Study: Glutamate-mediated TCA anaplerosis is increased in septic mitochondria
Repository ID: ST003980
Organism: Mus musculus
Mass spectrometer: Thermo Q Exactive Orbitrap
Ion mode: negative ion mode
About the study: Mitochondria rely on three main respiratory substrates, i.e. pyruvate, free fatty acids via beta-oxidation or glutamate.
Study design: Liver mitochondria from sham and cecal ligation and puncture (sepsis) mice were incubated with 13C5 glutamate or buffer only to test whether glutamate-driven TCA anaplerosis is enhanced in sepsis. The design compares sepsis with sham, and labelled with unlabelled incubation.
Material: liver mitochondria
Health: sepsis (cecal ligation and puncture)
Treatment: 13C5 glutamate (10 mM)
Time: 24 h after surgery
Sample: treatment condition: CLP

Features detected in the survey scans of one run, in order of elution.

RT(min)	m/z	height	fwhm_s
29.98	529.259	8.1e5	6
29.98	358.207	2.5e5	6
30.01	199.171	2.3e6	6
30.01	323.170	1.0e6	19
30.01	393.350	3.6e5	6
30.01	275.170	2.1e5	6
30.01	156.140	2.1e5	5
30.02	311.159	9.3e5	5
30.02	311.156	4.5e5	5
30.03	857.516	5.8e5	102
30.04	314.177	2.0e5	8
30.05	385.309	3.1e5	8
30.05	77.794	2.9e5	9
30.05	325.287	2.9e5	8
30.05	806.499	2.4e5	11
30.06	243.197	5.5e5	6
30.06	393.173	1.8e6	9
30.06	183.012	6.9e5	9
30.06	284.224	4.6e5	6
30.07	125.097	2.7e6	8
30.07	481.259	2.4e6	6
30.07	311.179	9.7e5	8
30.07	203.130	9.1e5	8
30.07	347.245	4.7e5	7
30.07	143.108	3.9e5	13
30.07	311.182	3.9e5	7
30.07	311.185	3.1e5	4
30.10	481.315	5.0e5	111
30.11	833.516	2.7e5	76
30.13	391.311	3.9e5	7
30.13	361.240	2.4e5	5
30.15	443.387	3.2e5	9
30.17	283.265	4.9e6	61
30.17	397.228	2.3e6	5
30.17	271.229	1.0e6	6
30.18	269.207	1.8e6	6
30.18	369.277	7.6e5	8
30.18	371.293	3.4e5	8
30.18	332.272	2.4e5	53
30.19	343.229	8.2e5	14
30.19	360.223	7.3e5	7
30.19	469.440	4.0e5	14
30.20	247.171	3.9e5	6
30.21	402.278	2.9e5	6
30.22	478.296	2.2e6	79
30.23	417.324	3.7e5	19
30.24	480.311	2.0e6	132
30.24	313.240	5.9e5	6
30.24	443.340	2.2e5	13
30.24	444.408	2.1e5	27
30.25	305.250	7.3e5	16
30.25	250.182	4.2e5	6
30.25	611.527	2.3e5	9
30.26	401.293	4.0e5	11
30.26	305.174	2.3e5	4
30.28	326.189	2.0e6	3
30.28	319.229	1.6e6	5
30.28	417.314	5.8e5	12
30.28	317.213	3.8e5	10
30.29	293.213	2.0e6	5
30.29	250.146	1.6e6	3
30.29	441.255	1.0e6	6
30.29	465.336	2.1e5	6
30.30	391.264	2.0e6	14
30.30	337.287	7.0e5	6
30.30	481.259	2.3e5	8
30.30	677.293	2.1e5	5
30.31	415.356	2.8e6	8
30.31	95.953	4.2e5	20
30.31	281.108	2.5e5	7
30.31	389.078	2.4e5	5
30.31	99.926	2.2e5	21
30.32	291.201	4.3e5	8
30.32	287.224	3.5e5	6
30.33	643.290	1.4e6	6
30.33	701.292	1.1e6	5
30.33	421.228	9.5e5	5
30.33	485.281	9.3e5	5
30.33	817.501	2.3e5	38
30.34	341.129	3.3e5	7
30.35	271.229	1.3e6	6
30.35	526.461	3.5e5	18
30.35	384.223	8.6e5	5
30.35	397.356	2.8e5	6
30.36	269.213	3.8e6	7
30.36	520.270	1.7e6	6
30.36	457.378	3.0e5	7
30.36	315.255	2.6e5	8
30.36	359.256	2.0e5	7
30.37	413.376	1.9e6	7
30.37	246.151	2.1e5	7
30.38	326.189	4.6e6	8
30.38	338.271	4.1e5	6
30.38	529.307	3.5e5	4
30.38	152.996	3.3e5	7
30.39	476.280	5.5e5	5
30.39	590.252	5.0e5	5
30.39	566.252	4.7e5	5
30.39	428.351	2.7e5	9
30.39	457.238	2.5e5	5
30.40	496.414	2.7e5	7
30.41	370.345	4.9e5	10
30.41	858.519	2.8e5	100
30.41	312.219	2.7e5	6
30.43	257.213	5.1e5	9
30.44	589.278	4.5e5	6
30.44	524.280	4.4e5	9
30.44	425.376	3.4e5	8
30.44	429.335	3.2e5	8
30.45	430.367	6.1e5	9
30.46	337.185	6.5e5	20
30.46	637.277	3.0e5	5
30.46	100.934	2.4e5	64
30.47	362.256	2.5e6	7
30.47	497.296	5.8e5	5
30.47	323.201	3.2e5	13
30.47	463.308	2.5e5	10
30.49	391.273	4.1e5	6
30.51	297.244	2.9e6	10
30.51	165.041	1.5e6	6
30.51	407.189	1.2e6	7
30.51	156.013	9.4e5	731
30.51	213.187	7.5e5	10
30.51	321.221	6.2e5	6
30.51	473.398	5.8e5	17
30.51	149.010	5.5e5	6
30.51	371.293	3.5e5	9
30.51	589.391	2.5e5	5
30.51	81.298	2.2e5	7
30.51	657.460	2.1e5	6
30.52	183.012	3.8e5	7
30.53	386.238	1.1e6	5
30.53	346.251	8.7e5	6
30.53	651.377	2.0e5	5
30.54	327.192	2.4e6	7
30.54	265.182	3.7e5	7
30.54	325.198	3.6e5	6
30.54	130.945	3.0e5	44
30.54	408.223	2.8e5	4
30.54	408.192	2.5e5	7
30.54	205.165	2.2e5	5
30.54	820.515	2.1e5	7
30.55	434.239	1.3e6	5
30.55	584.491	2.1e5	11
30.55	325.170	2.0e5	7
30.56	325.177	7.5e5	7
30.56	410.238	4.8e5	5
30.56	425.308	3.9e5	18
30.56	339.328	3.1e5	59
30.56	449.353	2.7e5	6
30.56	457.378	2.6e5	6
30.56	433.333	2.3e5	4
30.57	397.356	3.9e5	6
30.57	338.271	3.9e5	7
30.57	389.293	2.1e5	3
30.58	413.376	3.5e6	6
30.58	271.229	1.9e6	6
30.58	453.288	4.5e5	4
30.58	538.425	3.8e5	6
30.58	638.546	2.5e5	7
30.58	514.380	2.4e5	6
30.58	409.345	2.3e5	10
30.59	353.175	1.1e6	5
30.59	645.306	4.5e5	5
30.59	478.403	3.3e5	6
30.59	282.244	2.7e5	3
30.59	455.424	6.5e5	15
30.61	281.241	1.3e6	7
30.61	237.187	1.2e6	6
30.61	281.257	1.1e6	7
30.61	637.543	6.9e5	9
30.62	281.236	2.9e5	10
30.63	281.239	4.8e5	7
30.64	344.245	1.9e6	7
30.64	688.499	2.4e5	6
30.64	695.631	2.1e5	8
30.65	284.224	1.5e6	7
30.65	566.481	8.0e5	6
30.65	627.540	5.7e5	14
30.65	570.286	4.9e5	6
30.65	443.387	3.5e5	6
30.65	366.227	3.1e5	12
30.65	196.171	2.1e5	7
30.66	563.507	3.0e6	9
30.66	272.224	1.4e6	5
30.66	319.229	7.3e5	9
30.66	727.610	7.2e5	12
30.66	70.314	4.0e5	13
30.66	168.176	3.3e5	6
30.66	683.388	2.3e5	14
30.67	613.525	1.6e6	13
30.67	585.488	1.2e6	10
30.67	445.256	5.2e5	18
30.67	349.237	2.6e5	17
30.68	621.306	3.1e6	5
30.68	282.245	3.3e5	11
30.69	429.335	3.3e5	6
30.69	866.794	2.7e5	9
30.70	284.260	2.9e5	18
30.72	644.564	1.6e6	15
